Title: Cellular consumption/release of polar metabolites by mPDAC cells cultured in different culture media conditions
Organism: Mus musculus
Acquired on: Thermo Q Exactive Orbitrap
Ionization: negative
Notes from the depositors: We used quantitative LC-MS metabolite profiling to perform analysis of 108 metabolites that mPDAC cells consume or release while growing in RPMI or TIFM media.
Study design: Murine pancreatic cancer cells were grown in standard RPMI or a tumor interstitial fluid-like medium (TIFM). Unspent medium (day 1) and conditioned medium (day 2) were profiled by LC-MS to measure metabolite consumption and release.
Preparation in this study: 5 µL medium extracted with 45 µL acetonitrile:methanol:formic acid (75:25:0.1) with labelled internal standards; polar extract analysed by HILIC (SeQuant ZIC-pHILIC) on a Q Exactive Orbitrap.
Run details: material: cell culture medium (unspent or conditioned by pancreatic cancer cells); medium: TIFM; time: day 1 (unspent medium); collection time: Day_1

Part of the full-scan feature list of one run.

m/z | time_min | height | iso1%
173.091 | 12.75 | 3.8e4 | -
115.978 | 12.75 | 3.6e4 | -
150.205 | 12.75 | 3.0e4 | -
91.714 | 12.75 | 2.9e4 | -
383.050 | 12.77 | 1.7e5 | -
147.031 | 12.77 | 1.6e5 | -
191.058 | 12.77 | 1.2e5 | -
523.372 | 12.77 | 4.8e4 | -
107.594 | 12.77 | 4.4e4 | -
340.935 | 12.77 | 4.1e4 | -
128.692 | 12.77 | 3.9e4 | -
104.414 | 12.77 | 3.7e4 | -
102.876 | 12.77 | 3.6e4 | -
99.419 | 12.77 | 3.3e4 | -
81.553 | 12.77 | 3.0e4 | -
72.391 | 12.77 | 2.9e4 | -
295.999 | 12.79 | 2.0e5 | -
231.001 | 12.79 | 1.2e5 | -
637.911 | 12.79 | 1.0e5 | -
138.972 | 12.79 | 9.7e4 | -
334.992 | 12.79 | 7.7e4 | -
662.404 | 12.79 | 7.5e4 | -
391.035 | 12.79 | 6.8e4 | -
250.988 | 12.79 | 6.1e4 | -
159.422 | 12.79 | 4.8e4 | -
350.365 | 12.79 | 4.6e4 | -
104.004 | 12.79 | 4.6e4 | -
165.602 | 12.79 | 4.5e4 | -
119.313 | 12.79 | 4.4e4 | -
98.812 | 12.79 | 3.9e4 | -
216.295 | 12.79 | 3.7e4 | -
82.637 | 12.79 | 3.6e4 | -
78.090 | 12.79 | 3.0e4 | -
85.250 | 12.79 | 2.7e4 | -
74.217 | 12.79 | 2.5e4 | -
196.038 | 12.81 | 2.4e5 | -
159.478 | 12.81 | 1.4e5 | -
199.046 | 12.81 | 9.8e4 | -
310.972 | 12.81 | 8.3e4 | -
159.537 | 12.81 | 6.9e4 | -
159.418 | 12.81 | 6.5e4 | -
234.986 | 12.81 | 5.6e4 | -
586.757 | 12.81 | 5.5e4 | -
256.744 | 12.81 | 5.5e4 | -
753.653 | 12.81 | 5.3e4 | -
294.400 | 12.81 | 5.3e4 | -
205.875 | 12.81 | 5.3e4 | -
423.937 | 12.81 | 5.2e4 | -
384.521 | 12.81 | 4.9e4 | -
92.470 | 12.81 | 4.9e4 | -
98.957 | 12.81 | 4.9e4 | -
405.032 | 12.81 | 4.9e4 | -
197.527 | 12.81 | 4.6e4 | -
97.990 | 12.81 | 4.5e4 | -
136.086 | 12.81 | 4.3e4 | -
271.321 | 12.81 | 4.1e4 | -
360.116 | 12.81 | 4.0e4 | -
97.521 | 12.81 | 4.0e4 | -
73.602 | 12.81 | 3.7e4 | -
80.141 | 12.81 | 3.7e4 | -
141.648 | 12.81 | 3.5e4 | -
121.235 | 12.81 | 3.5e4 | -
108.137 | 12.81 | 3.5e4 | -
144.137 | 12.81 | 3.5e4 | -
117.436 | 12.81 | 3.4e4 | -
115.603 | 12.81 | 3.4e4 | -
784.753 | 12.81 | 3.4e4 | -
88.770 | 12.81 | 3.2e4 | -
71.795 | 12.81 | 3.0e4 | -
87.592 | 12.81 | 3.0e4 | -
86.409 | 12.81 | 3.0e4 | -
109.795 | 12.81 | 2.9e4 | -
116.026 | 12.83 | 1.2e5 | -
94.994 | 12.83 | 8.5e4 | -
297.000 | 12.83 | 8.0e4 | -
188.435 | 12.83 | 5.4e4 | -
90.019 | 12.83 | 5.2e4 | -
232.614 | 12.83 | 5.1e4 | -
287.175 | 12.83 | 5.0e4 | -
865.193 | 12.83 | 4.8e4 | -
188.418 | 12.83 | 4.8e4 | -
250.853 | 12.83 | 4.8e4 | -
301.904 | 12.83 | 4.5e4 | -
320.558 | 12.83 | 4.5e4 | -
166.995 | 12.83 | 4.5e4 | -
162.539 | 12.83 | 4.4e4 | -
146.693 | 12.83 | 4.3e4 | -
179.924 | 12.83 | 4.3e4 | -
903.488 | 12.83 | 4.1e4 | -
121.884 | 12.83 | 3.9e4 | -
237.872 | 12.83 | 3.9e4 | -
566.584 | 12.83 | 3.7e4 | -
94.773 | 12.83 | 3.6e4 | -
115.960 | 12.83 | 3.5e4 | -
103.898 | 12.83 | 3.5e4 | -
85.190 | 12.83 | 3.3e4 | -
125.902 | 12.83 | 3.3e4 | -
130.847 | 12.83 | 3.3e4 | -
90.031 | 12.83 | 3.0e4 | -
105.986 | 12.83 | 2.7e4 | -
